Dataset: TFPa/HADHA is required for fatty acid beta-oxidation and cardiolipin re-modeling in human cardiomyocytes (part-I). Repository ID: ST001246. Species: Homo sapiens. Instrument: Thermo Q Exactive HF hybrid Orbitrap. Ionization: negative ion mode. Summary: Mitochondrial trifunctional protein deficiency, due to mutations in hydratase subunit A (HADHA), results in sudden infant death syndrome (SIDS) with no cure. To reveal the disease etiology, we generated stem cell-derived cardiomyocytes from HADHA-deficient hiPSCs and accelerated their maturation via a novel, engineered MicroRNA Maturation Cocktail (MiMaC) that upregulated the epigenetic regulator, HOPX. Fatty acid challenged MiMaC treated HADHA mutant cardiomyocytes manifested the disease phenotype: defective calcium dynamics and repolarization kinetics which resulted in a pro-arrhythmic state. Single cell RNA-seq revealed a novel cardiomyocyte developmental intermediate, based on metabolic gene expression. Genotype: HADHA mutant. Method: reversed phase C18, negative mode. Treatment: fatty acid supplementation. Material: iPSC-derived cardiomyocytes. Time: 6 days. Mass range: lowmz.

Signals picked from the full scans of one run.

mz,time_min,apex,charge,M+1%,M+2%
675.6166,7.09,1.4e5,-,-,-
141.0522,7.09,1.3e5,-,-,-
212.1003,7.09,1.3e5,-,-,-
212.1281,7.10,6.3e5,-,-,-
724.6473,7.11,2.7e5,1,64,-
700.6023,7.12,3.7e5,-,-,-
212.0220,7.12,3.2e5,-,-,-
710.6316,7.12,1.8e5,1,48,-
212.0189,7.13,7.8e5,-,-,-
212.1341,7.13,5.7e5,-,-,-
727.6218,7.14,2.9e5,1,35,-
731.5837,7.14,2.1e5,-,-,-
824.6121,7.14,1.7e5,1,67,-
701.6057,7.15,2.4e5,1,56,35
116.9197,7.15,2.0e5,-,-,-
146.9649,7.15,1.0e6,-,-,-
243.9530,7.15,2.1e5,-,-,-
668.5759,7.15,1.3e5,-,-,-
291.0075,7.15,1.2e5,-,-,-
695.5953,7.15,1.2e5,1,58,-
669.5794,7.15,1.1e5,-,-,-
276.9917,7.16,1.8e5,-,-,-
481.3310,7.16,1.7e5,-,-,-
379.2687,7.16,1.4e5,-,-,-
370.2440,7.17,1.2e5,-,-,-
899.7245,7.18,2.2e5,-,-,-
212.0557,7.18,2.5e5,-,-,-
212.9285,7.18,1.4e5,-,-,-
121.0283,7.19,1.3e5,-,-,-
139.0059,7.20,3.1e5,-,-,-
783.6115,7.20,2.8e5,1,39,-
885.7072,7.20,1.7e5,1,51,-
900.7275,7.20,1.4e5,-,-,-
212.0204,7.21,7.5e5,-,-,-
107.0238,7.21,2.1e5,-,-,-
212.0508,7.21,1.6e5,-,-,-
212.1001,7.21,1.4e5,-,-,-
851.6633,7.22,1.6e5,-,-,-
359.1535,7.22,1.2e5,-,-,-
148.0505,7.23,1.7e5,-,-,-
927.6802,7.23,1.4e5,1,30,-
272.0962,7.24,1.6e5,-,-,-
673.5418,7.24,1.2e5,-,-,-
344.1355,7.24,7.0e5,1,17,-
106.0398,7.24,5.2e5,-,-,-
782.6081,7.24,4.9e5,-,-,-
849.6636,7.24,4.7e5,1,58,-
681.5252,7.24,3.2e5,1,50,-
139.0058,7.24,3.0e5,-,-,-
876.6790,7.24,3.0e5,1,48,-
450.3152,7.24,2.8e5,-,-,-
955.7113,7.24,2.6e5,1,56,-
302.0887,7.24,2.0e5,-,-,-
298.1300,7.24,1.9e5,-,-,-
799.6703,7.24,1.8e5,1,67,-
687.5579,7.24,1.5e5,1,50,-
507.3753,7.24,1.4e5,-,-,-
493.3594,7.24,1.4e5,-,-,-
708.5433,7.24,1.4e5,1,28,-
155.0703,7.24,1.3e5,-,-,-
434.3384,7.24,1.3e5,-,-,-
416.2840,7.24,1.2e5,-,-,-
931.6673,7.24,1.2e5,1,64,-
226.0903,7.24,1.2e5,-,-,-
331.2675,7.25,3.8e5,-,-,-
941.6952,7.25,3.8e5,1,61,-
212.9248,7.25,1.6e5,-,-,-
115.0752,7.25,1.2e5,-,-,-
683.5221,7.26,1.1e5,-,-,-
115.9195,7.27,9.6e5,-,-,-
121.0395,7.27,2.0e5,-,-,-
211.2294,7.27,1.6e5,-,-,-
215.8958,7.27,1.4e5,-,-,-
132.0556,7.28,3.4e5,-,-,-
212.9284,7.28,1.8e5,-,-,-
211.2261,7.28,1.7e5,-,-,-
112.9844,7.29,5.6e5,-,-,-
156.0557,7.29,1.6e5,-,-,-
208.3531,7.29,1.4e5,-,-,-
116.9273,7.31,1.0e6,-,-,-
394.2631,7.32,6.2e5,1,21,-
808.6241,7.32,2.6e5,1,54,-
243.9531,7.32,2.4e5,-,-,-
718.6133,7.32,1.5e5,-,-,-
508.3499,7.32,1.4e5,-,-,-
370.2440,7.32,1.3e5,-,-,-
117.9275,7.34,1.3e5,-,-,-
368.2473,7.35,3.2e5,-,-,-
220.0197,7.35,2.2e5,-,-,-
208.3507,7.35,1.4e5,-,-,-
655.5529,7.36,5.5e5,1,48,-
641.5373,7.36,1.9e5,1,44,-
112.9844,7.37,4.9e5,-,-,-
212.9268,7.37,2.0e5,-,-,-
215.8990,7.37,1.4e5,-,-,-
212.1336,7.38,6.9e5,-,-,-
121.9428,7.38,1.4e5,-,-,-
116.9273,7.38,1.0e6,-,-,-
651.6054,7.39,1.6e5,1,58,-
665.6212,7.40,1.4e5,1,64,-
681.5684,7.41,1.0e6,1,41,-
139.0059,7.41,2.5e5,-,-,-
657.5241,7.41,2.1e5,1,41,-
212.0181,7.41,7.9e5,-,-,-
118.0399,7.41,4.1e5,-,-,-
668.5944,7.41,1.6e5,1,52,-
667.5532,7.42,4.4e5,1,44,-
707.5846,7.46,2.1e5,1,47,-
732.6329,7.46,1.8e5,-,-,-
693.5693,7.46,1.2e5,1,33,-
638.6103,7.46,1.2e5,1,32,-
194.9880,7.46,1.1e5,-,-,-
738.6264,7.46,1.1e5,-,-,-
764.5512,7.47,1.5e5,-,-,-
212.9240,7.47,1.4e5,-,-,-
646.6141,7.48,1.0e6,1,48,12
870.7056,7.48,2.7e5,1,69,-
291.0075,7.48,2.2e5,-,-,-
788.6394,7.48,1.5e5,-,-,-
856.6891,7.48,1.5e5,-,-,-
804.6050,7.48,1.7e5,-,-,-
846.6611,7.48,1.6e5,1,53,-
731.6320,7.48,1.4e5,-,-,-
712.6200,7.48,1.4e5,-,-,-
809.6059,7.48,1.4e5,-,-,-
171.1018,7.48,1.3e5,-,-,-
176.6591,7.48,1.3e5,-,-,-
620.5981,7.49,3.4e5,1,39,-
405.3045,7.49,1.3e5,-,-,-
223.0279,7.49,1.2e5,-,-,-
239.0594,7.50,2.7e5,-,-,-
165.0400,7.50,2.4e5,-,-,-
212.9272,7.50,2.0e5,-,-,-
211.2284,7.50,1.9e5,-,-,-
313.0785,7.50,2.1e5,-,-,-
223.0197,7.50,2.1e5,-,-,-
344.9792,7.50,1.2e5,-,-,-
139.0059,7.51,3.1e5,-,-,-
146.0349,7.51,1.4e5,-,-,-
279.2330,7.51,1.3e5,-,-,-
215.8961,7.51,1.2e5,-,-,-
780.5829,7.52,7.9e5,1,62,21
212.1000,7.52,1.2e5,-,-,-
212.1337,7.53,5.5e5,-,-,-
664.6261,7.53,3.9e5,1,49,-
690.6417,7.53,3.5e5,1,50,-
676.6259,7.53,3.5e5,1,42,-
577.4152,7.53,1.3e5,1,33,-
112.9844,7.54,5.5e5,-,-,-
650.6101,7.54,3.5e5,1,44,-
143.9904,7.54,2.3e5,-,-,-
640.5817,7.54,1.9e5,1,48,46
291.0438,7.54,1.1e5,-,-,-
116.9273,7.55,9.8e5,-,-,-
276.9917,7.57,2.0e5,-,-,-
121.9429,7.57,1.8e5,-,-,-
329.1913,7.57,1.3e5,-,-,-
284.9907,7.57,1.2e5,-,-,-
211.2301,7.58,1.5e5,-,-,-
212.9239,7.58,1.5e5,-,-,-
119.0239,7.60,2.5e5,-,-,-
465.4678,7.62,6.1e5,1,29,-
212.0525,7.65,1.4e5,-,-,-
784.6241,7.66,2.8e5,1,45,-
212.0933,7.66,2.6e5,-,-,-
705.5535,7.66,1.5e5,-,-,-
226.0904,7.67,1.2e5,-,-,-
212.0153,7.68,6.2e5,-,-,-
109.0395,7.68,3.4e5,-,-,-
208.3511,7.69,1.5e5,-,-,-
684.6087,7.69,1.2e5,-,-,-
114.9351,7.70,2.7e5,-,-,-
708.6516,7.70,1.8e5,-,-,-
434.3384,7.70,1.5e5,-,-,-
819.6405,7.70,1.4e5,-,-,-
118.0399,7.71,4.4e5,-,-,-
139.0059,7.71,3.3e5,-,-,-
116.9197,7.71,2.2e5,-,-,-
450.3153,7.71,2.2e5,-,-,-
733.6005,7.71,1.8e5,1,55,-
719.5847,7.71,1.5e5,1,49,-
262.9763,7.71,1.3e5,-,-,-
694.6359,7.71,1.4e5,-,-,-
359.1534,7.71,1.2e5,-,-,-
215.0094,7.72,1.2e5,-,-,-
379.2692,7.73,1.5e5,-,-,-
159.9746,7.74,9.8e5,-,-,-
679.6367,7.74,6.9e5,1,46,15
665.6212,7.74,6.5e5,1,50,-
212.1275,7.74,4.2e5,-,-,-
682.6120,7.74,2.2e5,1,42,-
655.5921,7.74,1.9e5,1,41,20
302.0887,7.74,1.8e5,-,-,-
779.5985,7.74,1.4e5,-,-,-
212.0196,7.74,7.6e5,-,-,-
420.3230,7.74,1.6e5,-,-,-
339.2003,7.77,1.3e5,-,-,-
101.9325,7.77,8.3e5,-,-,-
729.6376,7.77,1.4e5,-,-,-
726.6626,7.77,1.3e5,-,-,-
215.8955,7.77,1.1e5,-,-,-
493.3586,7.77,1.1e5,-,-,-
368.2473,7.78,3.8e5,-,-,-
702.6190,7.78,1.5e5,-,-,-
116.9276,7.79,9.1e5,-,-,-
212.1346,7.79,4.1e5,-,-,-
212.0157,7.80,6.4e5,1,11,-
212.9261,7.80,2.2e5,-,-,-
211.2281,7.80,2.2e5,-,-,-
694.6362,7.80,2.2e5,1,50,-
697.6106,7.81,2.5e5,1,36,-
670.5920,7.81,2.2e5,-,-,-
680.6205,7.81,1.5e5,1,47,-
208.3537,7.82,1.3e5,-,-,-
116.9713,7.83,3.2e5,-,-,-
106.0398,7.84,4.8e5,-,-,-
148.0506,7.84,1.6e5,-,-,-
243.9531,7.85,2.9e5,-,-,-
112.9844,7.86,7.1e5,-,-,-
101.9325,7.86,7.0e5,-,-,-
139.0059,7.86,3.4e5,-,-,-
212.1278,7.86,5.3e5,-,-,-
119.9458,7.86,4.3e5,-,-,-
481.3310,7.86,2.0e5,-,-,-
139.0059,7.88,3.0e5,-,-,-
117.0446,7.89,1.5e5,-,-,-
212.0900,7.89,4.3e5,-,-,-
212.0556,7.89,2.7e5,-,-,-
212.9241,7.89,1.8e5,-,-,-
212.1311,7.90,8.4e5,1,11,-
129.9746,7.91,1.5e5,-,-,-
165.0401,7.92,1.6e5,-,-,-
239.0594,7.93,1.9e5,-,-,-
171.0666,7.93,1.3e5,-,-,-
270.9750,7.93,1.3e5,-,-,-
212.0207,7.94,6.4e5,-,-,-
209.0041,7.94,1.7e5,-,-,-
112.9844,7.95,6.7e5,-,-,-
284.9906,7.96,1.2e5,-,-,-
279.2327,7.96,1.2e5,-,-,-
101.9325,7.97,8.0e5,-,-,-
143.9903,7.97,1.9e5,-,-,-
102.9307,7.98,2.4e5,-,-,-
127.0365,7.98,1.2e5,-,-,-
109.0395,7.98,3.7e5,-,-,-
683.5836,7.98,2.9e5,1,46,-
508.3498,7.98,1.8e5,1,23,-
141.0522,7.98,1.8e5,-,-,-
174.9541,7.98,1.3e5,-,-,-
116.9273,7.99,1.0e6,-,-,-
369.2409,7.99,6.1e5,-,-,-
156.9801,7.99,5.0e5,-,-,-
469.2660,8.00,1.2e5,-,-,-
212.0209,8.01,5.7e5,-,-,-
395.2656,8.01,1.4e5,-,-,-
112.9844,8.01,6.9e5,-,-,-
215.8989,8.01,1.5e5,-,-,-
245.0679,8.01,1.2e5,-,-,-
344.9792,8.01,1.2e5,-,-,-
158.9381,8.02,2.5e5,-,-,-
120.0555,8.03,3.9e5,-,-,-
117.9275,8.03,1.5e5,-,-,-
208.3533,8.03,1.5e5,-,-,-
160.9786,8.05,1.2e5,-,-,-
116.9273,8.06,1.1e6,-,-,-
212.0523,8.06,1.6e5,-,-,-
358.9947,8.06,1.3e5,-,-,-
697.4647,8.06,3.0e5,2,83,-
220.0197,8.06,2.0e5,-,-,-
220.9598,8.06,1.4e5,-,-,-
159.9780,8.07,3.1e5,-,-,-
737.6425,8.07,2.2e5,1,52,-
370.2439,8.07,1.4e5,-,-,-
212.0204,8.08,6.7e5,-,-,-
734.6683,8.08,2.7e5,1,54,-
710.6241,8.08,2.5e5,-,-,-
208.3497,8.08,1.2e5,-,-,-
212.1338,8.10,5.5e5,-,-,-
720.6524,8.10,3.0e5,1,49,-
652.6259,8.10,2.0e5,1,60,-
685.6111,8.11,8.7e5,-,-,-
686.6053,8.11,7.3e5,1,44,-
136.8905,8.11,4.7e5,-,-,-
809.6172,8.11,3.6e5,1,44,-
735.9820,8.11,3.1e5,-,-,-
135.8937,8.11,2.2e5,-,-,-
666.6416,8.11,2.0e5,1,67,-
697.6461,8.11,1.4e5,-,-,-
648.6298,8.12,3.9e5,1,61,-
263.9500,8.12,1.3e5,-,-,-
212.0934,8.13,3.0e5,-,-,-
808.6145,8.13,5.7e5,-,-,-
735.4801,8.13,2.9e5,1,55,-
159.0665,8.13,2.3e5,-,-,-
122.0348,8.13,1.8e5,-,-,-
208.3500,8.13,1.4e5,-,-,-
417.3221,8.14,1.5e5,-,-,-
212.0209,8.15,4.9e5,-,-,-
171.0665,8.15,1.4e5,-,-,-
215.9002,8.15,1.3e5,-,-,-
692.6572,8.16,6.4e5,1,57,-
678.6412,8.17,5.2e5,1,61,6
212.1314,8.19,8.0e5,-,-,-
212.0557,8.19,2.6e5,-,-,-
118.0035,8.19,1.6e5,-,-,-
116.9333,8.19,1.4e5,-,-,-
465.3262,8.20,1.6e5,1,29,-
759.6185,8.20,1.2e5,-,-,-
451.3104,8.20,1.2e5,-,-,-
819.6410,8.21,4.5e5,1,61,32
298.1300,8.21,3.2e5,-,-,-
777.5936,8.21,2.9e5,-,-,-
311.1689,8.21,2.9e5,-,-,-
805.6244,8.21,2.8e5,-,-,-
383.1746,8.21,2.8e5,-,-,-
434.3385,8.21,2.6e5,-,-,-
577.4150,8.21,1.8e5,-,-,-
563.3993,8.21,1.3e5,1,33,-
113.0596,8.21,1.3e5,-,-,-
606.4493,8.21,1.2e5,-,-,-
256.0830,8.21,1.2e5,-,-,-
239.0954,8.21,1.2e5,-,-,-
293.1760,8.21,8.7e5,1,22,-
619.4621,8.21,4.1e5,1,52,-
316.1040,8.21,4.0e5,-,-,-
473.2827,8.21,1.9e5,-,-,-
211.2287,8.21,1.8e5,-,-,-
763.5779,8.21,1.8e5,1,67,-
255.0726,8.21,1.8e5,-,-,-
212.9252,8.21,1.8e5,-,-,-
155.0704,8.21,1.7e5,-,-,-
171.1381,8.21,1.6e5,-,-,-
889.6181,8.21,1.2e5,1,78,-
297.2437,8.22,1.4e5,-,-,-
345.1378,8.23,2.1e5,-,-,-
778.5963,8.23,1.6e5,-,-,-
341.1279,8.23,1.5e5,-,-,-
605.4468,8.23,2.8e5,-,-,-
405.3041,8.23,1.8e5,-,-,-
339.2001,8.23,1.8e5,-,-,-
338.1976,8.23,1.3e5,-,-,-
333.1555,8.23,1.2e5,-,-,-
150.0009,8.23,1.2e5,-,-,-
578.4169,8.23,1.1e5,-,-,-
493.3598,8.24,2.4e5,1,39,-
806.6273,8.24,1.6e5,-,-,-
114.9350,8.26,2.3e5,-,-,-
369.1590,8.26,1.5e5,-,-,-
273.9787,8.26,1.4e5,-,-,-
212.0217,8.27,4.9e5,1,14,-
212.0523,8.27,1.6e5,-,-,-
269.2124,8.27,1.2e5,-,-,-
212.0188,8.28,8.3e5,1,8,-
158.9381,8.28,2.2e5,-,-,-
215.8979,8.28,1.5e5,-,-,-
171.0665,8.28,1.4e5,-,-,-
212.9281,8.29,1.5e5,-,-,-
136.8905,8.30,5.0e5,-,-,-
239.0593,8.30,3.5e5,-,-,-
313.0786,8.30,2.5e5,-,-,-
135.8937,8.30,2.1e5,-,-,-
132.8991,8.30,1.2e5,-,-,-
212.1292,8.31,7.8e5,-,-,-
139.0059,8.31,6.3e5,-,-,-
493.4994,8.31,3.7e5,1,42,-
165.0400,8.31,2.0e5,-,-,-
263.9500,8.31,1.7e5,-,-,-
223.0279,8.31,1.4e5,-,-,-
212.0156,8.32,6.4e5,-,-,-
212.1002,8.32,1.7e5,-,-,-
508.3497,8.32,1.2e5,-,-,-
141.0522,8.34,1.3e5,-,-,-
215.8955,8.34,1.2e5,-,-,-
212.0966,8.37,1.1e5,-,-,-
194.9880,8.38,1.2e5,-,-,-
146.9649,8.39,1.0e6,-,-,-
116.9273,8.39,9.9e5,-,-,-
119.9458,8.39,4.1e5,-,-,-
109.0395,8.39,3.3e5,-,-,-
116.9197,8.39,2.6e5,-,-,-
116.9713,8.39,2.3e5,-,-,-
243.9531,8.39,2.2e5,-,-,-
220.0197,8.39,2.0e5,-,-,-
276.9917,8.39,1.8e5,-,-,-
143.9903,8.39,1.5e5,-,-,-
121.9429,8.39,1.5e5,-,-,-
291.0075,8.39,1.3e5,-,-,-
115.0752,8.39,1.1e5,-,-,-
160.9729,8.40,2.9e5,-,-,-
212.9275,8.40,1.9e5,-,-,-
211.2262,8.40,1.9e5,-,-,-
209.0041,8.40,1.5e5,-,-,-
117.9275,8.40,1.3e5,-,-,-
262.9763,8.40,1.2e5,-,-,-
160.9785,8.40,1.4e5,-,-,-
116.9273,8.41,9.6e5,-,-,-
394.2631,8.41,6.2e5,1,31,-
481.3310,8.41,2.2e5,-,-,-
212.0523,8.41,1.4e5,-,-,-
698.4726,8.41,1.3e5,2,82,-
